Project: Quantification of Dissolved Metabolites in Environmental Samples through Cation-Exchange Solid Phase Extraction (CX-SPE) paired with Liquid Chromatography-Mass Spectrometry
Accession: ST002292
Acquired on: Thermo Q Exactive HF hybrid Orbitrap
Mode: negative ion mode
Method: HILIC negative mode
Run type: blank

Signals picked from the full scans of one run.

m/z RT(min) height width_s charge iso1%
148.112 0.05 2.5e5 4 - -
242.049 0.05 2.4e5 6 - -
197.015 0.05 2.3e5 4 - -
198.022 0.05 2.2e5 5 - -
224.038 0.05 2.0e5 6 - -
211.276 0.05 1.9e5 4 - -
212.878 0.05 1.8e5 4 - -
91.042 0.05 1.6e5 4 - -
135.035 0.05 1.3e5 5 - -
93.019 0.05 1.1e5 4 - -
146.097 0.05 9.5e4 5 - -
172.007 0.05 8.4e4 9 - -
155.004 0.05 6.2e4 6 - -
158.992 0.05 5.0e4 6 - -
142.001 0.05 4.5e4 6 - -
150.022 0.05 4.1e4 5 - -
157.999 0.06 7.6e4 6 - -
73.016 0.10 2.9e5 5 - -
72.992 0.13 2.1e5 8 - -
87.019 0.13 1.4e5 8 - -
82.953 0.13 1.3e5 3 - -
63.991 0.13 1.0e5 7 - -
98.955 0.13 5.2e4 23 - -
141.018 0.13 5.1e4 17 - -
162.982 0.13 4.9e4 10 - -
99.925 0.14 2.8e5 7 - -
98.024 0.14 2.6e5 105 - -
115.003 0.14 2.5e5 12 - -
112.998 0.14 2.2e5 17 - -
85.040 0.14 2.0e5 16 - -
165.019 0.14 1.6e5 9 - -
195.906 0.14 1.5e5 5 - -
114.019 0.14 1.3e5 9 - -
112.014 0.14 1.2e5 9 - -
212.130 0.14 1.1e5 6 - -
100.003 0.14 1.1e5 9 - -
125.071 0.14 6.7e4 7 - -
118.932 0.14 6.0e4 6 - -
112.985 0.16 1.5e5 10 - -
113.035 0.16 1.2e5 32 - -
